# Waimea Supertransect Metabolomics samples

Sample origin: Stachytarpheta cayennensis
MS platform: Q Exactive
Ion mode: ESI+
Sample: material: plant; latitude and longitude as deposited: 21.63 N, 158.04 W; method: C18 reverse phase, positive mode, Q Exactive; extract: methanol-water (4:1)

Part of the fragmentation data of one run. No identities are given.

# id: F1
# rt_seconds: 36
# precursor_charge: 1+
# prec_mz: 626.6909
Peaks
148.9402 = 4%
166.9508 = 3%
298.9926 = 16%
381.0787 = 8%
461.0458 = 11%
543.1320 = 100%
581.0875 = 5%
$$$$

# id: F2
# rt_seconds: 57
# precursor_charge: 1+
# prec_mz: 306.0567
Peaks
90.9769 = 4%
98.9757 = 6%
144.9803 = 4%
149.9613 = 3%
158.9967 = 14%
162.9917 = 6%
167.0699 = 3%
170.9967 = 4%
174.0387 = 100%
177.0066 = 3%
190.0119 = 18%
191.9713 = 6%
205.0016 = 4%
219.9664 = 9%
233.9806 = 4%
237.0293 = 4%
245.9478 = 3%
265.0239 = 10%
$$$$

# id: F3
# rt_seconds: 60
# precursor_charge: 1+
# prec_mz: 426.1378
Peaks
87.0445 = 15%
145.8419 = 1%
158.0602 = 2%
174.0551 = 4%
188.0705 = 8%
192.0656 = 5%
206.0810 = 16%
215.8693 = 1%
223.0852 = 2%
241.9505 = 2%
276.1234 = 2%
278.1023 = 3%
292.1179 = 13%
293.1257 = 3%
309.1209 = 2%
310.1301 = 2%
331.2578 = 1%
340.1013 = 6%
426.1391 = 100%
$$$$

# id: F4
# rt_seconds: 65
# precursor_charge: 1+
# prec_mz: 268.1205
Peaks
136.0617 = 68%
148.0756 = 3%
152.0573 = 4%
192.0652 = 7%
218.0815 = 3%
227.0164 = 4%
236.0914 = 35%
250.1075 = 4%
268.1181 = 100%
$$$$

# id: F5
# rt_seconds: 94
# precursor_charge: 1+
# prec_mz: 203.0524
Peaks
83.0496 = 2%
84.9602 = 9%
95.0859 = 6%
105.0703 = 3%
107.0857 = 3%
109.1013 = 6%
113.9637 = 7%
117.9799 = 4%
126.9555 = 5%
128.9509 = 5%
130.9660 = 5%
133.1010 = 4%
143.0691 = 4%
146.9611 = 3%
147.1170 = 6%
148.9768 = 4%
161.0961 = 8%
161.9454 = 5%
161.9704 = 3%
162.0077 = 5%
203.0525 = 100%
$$$$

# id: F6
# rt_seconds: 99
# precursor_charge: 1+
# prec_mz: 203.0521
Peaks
84.9602 = 9%
93.0706 = 4%
95.0861 = 7%
105.0699 = 4%
107.0859 = 7%
109.1015 = 6%
113.9640 = 4%
115.9642 = 3%
117.9800 = 4%
119.0856 = 7%
126.9560 = 3%
128.9509 = 6%
143.9969 = 5%
147.1167 = 8%
148.9780 = 3%
153.9119 = 3%
157.0998 = 4%
161.0968 = 4%
161.1324 = 4%
161.9451 = 4%
161.9698 = 5%
175.1107 = 3%
179.9555 = 5%
203.0525 = 100%
$$$$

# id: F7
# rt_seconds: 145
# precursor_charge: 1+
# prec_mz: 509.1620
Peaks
215.0316 = 8%
217.0479 = 7%
221.0783 = 5%
229.0470 = 5%
231.0636 = 4%
247.0574 = 100%
249.0731 = 8%
265.0678 = 54%
267.0838 = 29%
$$$$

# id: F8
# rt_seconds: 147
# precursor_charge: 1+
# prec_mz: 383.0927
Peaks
108.0472 = 2%
185.0420 = 25%
209.2121 = 2%
213.1222 = 3%
221.0426 = 14%
383.0942 = 100%
$$$$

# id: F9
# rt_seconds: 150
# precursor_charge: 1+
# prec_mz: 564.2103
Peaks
86.0063 = 6%
132.0114 = 42%
189.1269 = 7%
199.1118 = 6%
217.1219 = 27%
259.0780 = 4%
348.1262 = 100%
$$$$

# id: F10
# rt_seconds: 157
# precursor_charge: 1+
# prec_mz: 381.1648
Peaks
190.0864 = 5%
203.0530 = 6%
208.0973 = 6%
219.0631 = 8%
222.1114 = 6%
248.0914 = 79%
252.0248 = 9%
335.1601 = 5%
337.0765 = 7%
337.1383 = 9%
381.1653 = 100%
$$$$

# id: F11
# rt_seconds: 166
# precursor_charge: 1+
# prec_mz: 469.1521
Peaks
253.9309 = 1%
265.1105 = 1%
283.1201 = 11%
297.0984 = 1%
315.1099 = 9%
327.1595 = 1%
363.0878 = 1%
387.1814 = 4%
405.1919 = 18%
437.1257 = 1%
451.1415 = 3%
469.1526 = 100%
$$$$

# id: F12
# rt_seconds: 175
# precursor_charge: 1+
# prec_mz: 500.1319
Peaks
76.0221 = 22%
116.0168 = 5%
130.0500 = 5%
144.0114 = 5%
147.0439 = 8%
160.0755 = 5%
162.0219 = 26%
165.0545 = 4%
175.0388 = 22%
178.0865 = 8%
179.0484 = 48%
190.0865 = 4%
193.0495 = 100%
233.0590 = 14%
275.1146 = 5%
276.1226 = 13%
308.0907 = 33%
450.1547 = 8%
482.1804 = 5%
$$$$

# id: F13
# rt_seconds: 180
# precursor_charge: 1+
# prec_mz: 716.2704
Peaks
76.0221 = 20%
144.0115 = 5%
162.0219 = 39%
179.0483 = 80%
199.1115 = 40%
201.1273 = 5%
211.1112 = 4%
227.1069 = 4%
229.1222 = 100%
231.0433 = 6%
233.0589 = 14%
261.0952 = 4%
287.1087 = 11%
304.1375 = 6%
308.0910 = 21%
407.1637 = 34%
461.1740 = 4%
536.2075 = 19%
$$$$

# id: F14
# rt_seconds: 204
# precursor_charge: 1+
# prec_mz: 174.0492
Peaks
84.0450 = 4%
89.9404 = 10%
90.9480 = 4%
97.0287 = 4%
97.9919 = 4%
107.0856 = 3%
107.9505 = 13%
114.0556 = 4%
115.9598 = 6%
122.0194 = 5%
123.0231 = 3%
125.9610 = 8%
130.9665 = 92%
132.0889 = 4%
132.9033 = 3%
133.9698 = 5%
135.0207 = 8%
142.0284 = 5%
148.9769 = 100%
149.0600 = 12%
150.0142 = 6%
150.9724 = 25%
151.0178 = 7%
159.0445 = 5%
171.9933 = 4%
$$$$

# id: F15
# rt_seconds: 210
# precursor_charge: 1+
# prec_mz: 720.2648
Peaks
165.0910 = 4%
199.1116 = 28%
201.1266 = 8%
203.1427 = 3%
207.1008 = 5%
208.0958 = 4%
211.1113 = 9%
229.1222 = 100%
231.1389 = 5%
247.1322 = 19%
540.2040 = 5%
720.2605 = 4%
$$$$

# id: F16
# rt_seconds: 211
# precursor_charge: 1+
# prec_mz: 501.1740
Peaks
95.0863 = 4%
159.1170 = 4%
169.0239 = 4%
173.1336 = 4%
175.0389 = 4%
175.1481 = 6%
199.1484 = 4%
211.0342 = 5%
217.1591 = 6%
229.0486 = 4%
235.1693 = 5%
236.1548 = 3%
236.1820 = 3%
241.0432 = 5%
243.0586 = 5%
249.1066 = 4%
255.0596 = 9%
273.0706 = 100%
277.1262 = 9%
419.0738 = 4%
451.1005 = 8%
455.1365 = 5%
455.1985 = 4%
483.1323 = 6%
$$$$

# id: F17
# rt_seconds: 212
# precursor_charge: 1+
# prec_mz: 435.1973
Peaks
95.0860 = 1%
189.0554 = 1%
190.0866 = 2%
201.0377 = 1%
203.0525 = 20%
208.0975 = 1%
220.1789 = 1%
222.1126 = 5%
229.1228 = 1%
255.1355 = 1%
275.1614 = 1%
385.0887 = 1%
389.2439 = 1%
435.1985 = 100%
$$$$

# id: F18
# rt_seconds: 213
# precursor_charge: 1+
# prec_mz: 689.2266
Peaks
96.8800 = 3%
176.1743 = 4%
218.0864 = 4%
265.1100 = 5%
334.7267 = 4%
338.0739 = 3%
387.1832 = 9%
423.2368 = 12%
425.2520 = 7%
451.1431 = 100%
625.1749 = 46%
657.1998 = 28%
$$$$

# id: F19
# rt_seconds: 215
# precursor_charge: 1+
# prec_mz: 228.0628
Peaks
88.9688 = 3%
90.9482 = 9%
105.9351 = 17%
110.0684 = 4%
113.9639 = 4%
116.9519 = 4%
117.9599 = 4%
118.9427 = 6%
118.9677 = 3%
119.9753 = 9%
123.9454 = 10%
128.9508 = 40%
135.9453 = 13%
136.9533 = 4%
141.9584 = 4%
142.9910 = 3%
145.9542 = 4%
146.9613 = 14%
153.9559 = 5%
163.9402 = 100%
163.9646 = 11%
181.9507 = 32%
182.1175 = 7%
186.9561 = 32%
196.0368 = 26%
214.0465 = 7%
228.0630 = 61%
$$$$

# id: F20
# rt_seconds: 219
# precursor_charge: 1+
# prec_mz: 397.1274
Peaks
85.0290 = 3%
147.0440 = 3%
159.0437 = 3%
161.0597 = 4%
175.0387 = 6%
177.0544 = 4%
189.0546 = 79%
190.0623 = 7%
191.0701 = 15%
203.0698 = 24%
204.0777 = 5%
205.0486 = 3%
217.1588 = 6%
221.0956 = 5%
231.0809 = 7%
235.0753 = 4%
235.1694 = 16%
249.0915 = 12%
259.0752 = 13%
263.0693 = 4%
276.0779 = 3%
277.0854 = 27%
287.0701 = 16%
289.0840 = 3%
291.1004 = 7%
305.0804 = 27%
309.1112 = 3%
315.0653 = 8%
319.0959 = 32%
333.0754 = 15%
337.1057 = 6%
347.0914 = 39%
351.0848 = 6%
365.1018 = 70%
379.1192 = 8%
397.1252 = 100%
$$$$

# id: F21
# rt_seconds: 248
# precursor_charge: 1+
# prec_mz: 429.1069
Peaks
145.0623 = 15%
147.0439 = 8%
159.0439 = 12%
161.0232 = 8%
173.0234 = 7%
175.0387 = 13%
189.0544 = 11%
191.0337 = 13%
191.0703 = 28%
192.0392 = 29%
193.0496 = 24%
198.0290 = 7%
199.0366 = 11%
202.0602 = 15%
203.0677 = 33%
204.0756 = 29%
205.0496 = 32%
207.0649 = 24%
216.0751 = 8%
219.0658 = 9%
229.0472 = 39%
230.0540 = 8%
231.0629 = 17%
248.0652 = 13%
260.0652 = 43%
261.0732 = 100%
291.0656 = 9%
319.0596 = 11%
351.0835 = 11%
351.1215 = 8%
379.0801 = 8%
379.1190 = 32%
383.1465 = 80%
385.1250 = 9%
397.0883 = 18%
411.1460 = 46%
$$$$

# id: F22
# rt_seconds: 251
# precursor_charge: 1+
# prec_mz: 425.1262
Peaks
85.0291 = 5%
90.9771 = 8%
137.0597 = 4%
142.8452 = 3%
158.0296 = 3%
163.0376 = 3%
173.0222 = 4%
191.0348 = 4%
191.0717 = 3%
202.0600 = 6%
203.0688 = 5%
205.0505 = 13%
207.0651 = 7%
217.0489 = 6%
218.0559 = 9%
219.0626 = 26%
220.9358 = 4%
233.0444 = 6%
277.0496 = 7%
305.0454 = 8%
333.0404 = 8%
361.0351 = 7%
363.1223 = 4%
365.0639 = 8%
375.0855 = 14%
381.1309 = 26%
386.1233 = 7%
393.0551 = 5%
393.0980 = 13%
397.1275 = 6%
407.1130 = 8%
425.1217 = 100%
$$$$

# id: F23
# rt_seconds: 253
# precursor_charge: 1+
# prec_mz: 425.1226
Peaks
90.9771 = 3%
187.0365 = 6%
201.0527 = 1%
202.0605 = 3%
203.0688 = 2%
205.0495 = 4%
216.0751 = 6%
217.0471 = 5%
218.0547 = 3%
219.0627 = 41%
220.9363 = 1%
229.0473 = 2%
231.0270 = 3%
231.0627 = 2%
233.0434 = 4%
234.1326 = 1%
277.0487 = 1%
305.0447 = 2%
305.0791 = 1%
333.0386 = 3%
333.0781 = 4%
337.1879 = 1%
347.0533 = 1%
347.0907 = 2%
349.0688 = 2%
349.1062 = 5%
353.1378 = 1%
361.0317 = 2%
361.0724 = 2%
365.1016 = 2%
375.0852 = 6%
381.1319 = 5%
393.0971 = 15%
397.1281 = 3%
407.1146 = 8%
425.1210 = 100%
$$$$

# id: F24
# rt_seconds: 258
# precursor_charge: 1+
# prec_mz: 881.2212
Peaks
80.0514 = 5%
147.8727 = 6%
191.0697 = 6%
198.0290 = 18%
199.0374 = 7%
207.0655 = 17%
229.0471 = 59%
231.0628 = 15%
247.0559 = 8%
322.8049 = 6%
373.0693 = 18%
377.1011 = 13%
405.0938 = 42%
409.1256 = 33%
421.0840 = 7%
423.1063 = 17%
437.1202 = 100%
449.0834 = 6%
451.0983 = 13%
453.1142 = 12%
455.1313 = 66%
467.0874 = 7%
468.1928 = 5%
535.1754 = 6%
$$$$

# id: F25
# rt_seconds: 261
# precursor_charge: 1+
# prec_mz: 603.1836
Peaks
83.0497 = 4%
85.0289 = 5%
111.0450 = 3%
175.0390 = 3%
177.0549 = 12%
189.0546 = 49%
191.0698 = 16%
195.0278 = 5%
201.0534 = 4%
203.0703 = 15%
205.0485 = 11%
207.0662 = 11%
227.0322 = 4%
228.0388 = 63%
229.0471 = 75%
238.0242 = 3%
247.7870 = 3%
265.1159 = 3%
294.1588 = 4%
335.0878 = 4%
363.0852 = 6%
368.1238 = 5%
377.1004 = 3%
378.1049 = 4%
379.1206 = 3%
393.0923 = 19%
408.1176 = 100%
409.1249 = 11%
433.0944 = 4%
434.0967 = 21%
558.6656 = 4%
573.1748 = 4%
603.1804 = 77%
$$$$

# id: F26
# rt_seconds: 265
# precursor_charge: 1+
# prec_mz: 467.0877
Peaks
229.0468 = 6%
231.0262 = 100%
231.0631 = 4%
259.0575 = 17%
261.0730 = 25%
423.1422 = 12%
435.1077 = 13%
467.0874 = 35%
$$$$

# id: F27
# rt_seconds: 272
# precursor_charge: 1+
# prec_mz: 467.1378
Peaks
197.0207 = 3%
198.0287 = 100%
201.0520 = 8%
202.0595 = 14%
203.0681 = 4%
228.0393 = 3%
229.0470 = 31%
230.0547 = 16%
231.0273 = 7%
231.0622 = 8%
259.0577 = 12%
260.0666 = 8%
261.0730 = 12%
263.0891 = 4%
293.1151 = 3%
359.0899 = 3%
375.0839 = 4%
391.1154 = 7%
395.1459 = 4%
403.0775 = 9%
407.1114 = 16%
435.1060 = 45%
439.1376 = 25%
467.1348 = 9%
$$$$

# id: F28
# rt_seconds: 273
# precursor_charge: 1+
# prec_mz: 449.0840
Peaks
175.0390 = 8%
176.0423 = 6%
193.0491 = 7%
194.0525 = 7%
207.0650 = 27%
208.0684 = 23%
229.0468 = 8%
243.0261 = 100%
405.0940 = 50%
449.0840 = 43%
$$$$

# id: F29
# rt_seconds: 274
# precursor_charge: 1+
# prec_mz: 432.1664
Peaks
89.0596 = 6%
100.9278 = 5%
121.8601 = 6%
175.0391 = 23%
176.0426 = 11%
177.0549 = 8%
191.0702 = 16%
193.0504 = 19%
194.0523 = 8%
207.0647 = 39%
208.0690 = 23%
208.8709 = 6%
233.0962 = 14%
249.0924 = 12%
249.2207 = 6%
251.9353 = 6%
261.0901 = 10%
277.0861 = 56%
287.0704 = 20%
289.0859 = 12%
291.1013 = 10%
305.0804 = 100%
319.0970 = 10%
321.1118 = 19%
323.0923 = 7%
333.0754 = 13%
337.1035 = 6%
344.6715 = 6%
365.0998 = 23%
397.1277 = 7%
$$$$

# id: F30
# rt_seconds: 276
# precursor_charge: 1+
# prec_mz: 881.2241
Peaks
188.0448 = 4%
202.0599 = 36%
203.0656 = 6%
214.0239 = 3%
215.0314 = 5%
246.0497 = 16%
247.0561 = 5%
365.1359 = 4%
377.0988 = 16%
407.1096 = 12%
408.1132 = 3%
409.1252 = 47%
419.0740 = 4%
421.0877 = 10%
451.0996 = 38%
452.1019 = 9%
453.1147 = 100%
$$$$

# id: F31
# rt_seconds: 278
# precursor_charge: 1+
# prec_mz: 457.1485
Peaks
177.0545 = 3%
199.0365 = 31%
203.0678 = 6%
205.0495 = 7%
213.0518 = 5%
231.0627 = 100%
249.0732 = 46%
457.1474 = 7%
$$$$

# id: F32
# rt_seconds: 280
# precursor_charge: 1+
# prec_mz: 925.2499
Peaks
229.0469 = 100%
244.0340 = 4%
247.0583 = 5%
261.0732 = 6%
276.0607 = 3%
391.1139 = 27%
449.0831 = 3%
481.1092 = 8%
513.1380 = 28%
$$$$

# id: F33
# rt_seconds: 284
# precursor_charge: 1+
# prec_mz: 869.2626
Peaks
199.0367 = 20%
203.0674 = 7%
213.0524 = 3%
229.0469 = 70%
231.0626 = 69%
247.0575 = 7%
249.0731 = 100%
391.1142 = 18%
435.1055 = 4%
457.1469 = 53%
$$$$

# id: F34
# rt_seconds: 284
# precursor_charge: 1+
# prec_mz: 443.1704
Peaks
173.0236 = 4%
177.0540 = 6%
189.0547 = 3%
191.0344 = 4%
191.0705 = 4%
199.0370 = 6%
201.0531 = 3%
205.0495 = 38%
207.0658 = 3%
231.0626 = 26%
235.0939 = 81%
277.0492 = 2%
305.0449 = 3%
319.0610 = 3%
333.0771 = 3%
337.0716 = 3%
361.0707 = 4%
379.0822 = 4%
393.0591 = 4%
411.0669 = 3%
411.1082 = 4%
443.1684 = 100%
$$$$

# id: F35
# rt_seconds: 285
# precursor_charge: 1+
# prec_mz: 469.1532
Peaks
187.1474 = 3%
197.0209 = 23%
198.0287 = 20%
199.0367 = 16%
202.0600 = 6%
213.0523 = 10%
217.0833 = 21%
229.0470 = 100%
230.0552 = 4%
231.0625 = 28%
245.0782 = 91%
345.0712 = 3%
373.0679 = 23%
377.0997 = 11%
391.1157 = 9%
395.1471 = 5%
405.0942 = 34%
409.1275 = 15%
419.1126 = 9%
423.1389 = 8%
437.1214 = 52%
451.1375 = 36%
$$$$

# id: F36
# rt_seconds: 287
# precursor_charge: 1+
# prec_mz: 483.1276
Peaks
191.0706 = 7%
213.0526 = 9%
217.0459 = 7%
217.0845 = 10%
241.0922 = 6%
245.0215 = 14%
245.0421 = 14%
245.0788 = 16%
249.0373 = 12%
276.0604 = 9%
277.0472 = 23%
330.2789 = 6%
335.3151 = 5%
374.6886 = 7%
439.1356 = 16%
451.0978 = 34%
455.0938 = 7%
483.1296 = 100%
$$$$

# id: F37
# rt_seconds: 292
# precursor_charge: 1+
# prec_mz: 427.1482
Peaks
161.0230 = 15%
173.0232 = 7%
175.0389 = 26%
179.0339 = 6%
189.0183 = 26%
189.0546 = 14%
190.0624 = 91%
191.0338 = 7%
191.0702 = 19%
193.0495 = 29%
203.0701 = 51%
205.0493 = 35%
207.0288 = 33%
207.0650 = 27%
219.0642 = 6%
221.0443 = 100%
223.0599 = 6%
275.0694 = 11%
289.0506 = 7%
293.0799 = 6%
303.0649 = 17%
307.0977 = 7%
317.0460 = 8%
317.0820 = 6%
331.0591 = 6%
335.0923 = 17%
345.0386 = 7%
349.0713 = 8%
363.0865 = 32%
367.0811 = 7%
377.0647 = 10%
377.1038 = 24%
395.0756 = 6%
395.1152 = 46%
409.1323 = 15%
427.1419 = 10%
$$$$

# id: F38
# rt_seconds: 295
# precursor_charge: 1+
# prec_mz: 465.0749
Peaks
172.0130 = 55%
205.0496 = 4%
228.0383 = 3%
231.0256 = 13%
232.0340 = 33%
241.0468 = 3%
244.0342 = 8%
250.1786 = 5%
259.0574 = 9%
260.0297 = 11%
347.0519 = 9%
349.0678 = 6%
367.0781 = 8%
377.0627 = 63%
405.0577 = 80%
407.0753 = 3%
409.0897 = 11%
424.1084 = 4%
433.0901 = 4%
437.0836 = 100%
$$$$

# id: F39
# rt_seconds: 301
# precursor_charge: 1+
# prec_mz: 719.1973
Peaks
135.0099 = 4%
164.0080 = 7%
175.9722 = 4%
211.8689 = 4%
227.0307 = 5%
229.0469 = 22%
231.0264 = 65%
231.0621 = 5%
244.0337 = 17%
245.0420 = 65%
259.0573 = 33%
260.0646 = 5%
275.0535 = 7%
276.0606 = 15%
290.7769 = 5%
333.2032 = 27%
409.1254 = 11%
435.1056 = 12%
466.1232 = 4%
467.1299 = 10%
481.1071 = 18%
482.1165 = 31%
497.1035 = 20%
590.2030 = 4%
605.9003 = 4%
687.1670 = 9%
719.1945 = 100%
$$$$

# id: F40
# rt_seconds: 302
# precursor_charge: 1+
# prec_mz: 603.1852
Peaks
159.0439 = 17%
175.0389 = 3%
177.0551 = 4%
190.0873 = 4%
191.0702 = 100%
192.0778 = 14%
193.0504 = 4%
205.0493 = 4%
207.0650 = 10%
277.0857 = 10%
287.0700 = 4%
289.0866 = 5%
305.0808 = 11%
319.0970 = 4%
333.0747 = 13%
337.1050 = 13%
347.0909 = 9%
365.1025 = 23%
379.1168 = 5%
397.1288 = 5%
479.1106 = 4%
521.1212 = 3%
$$$$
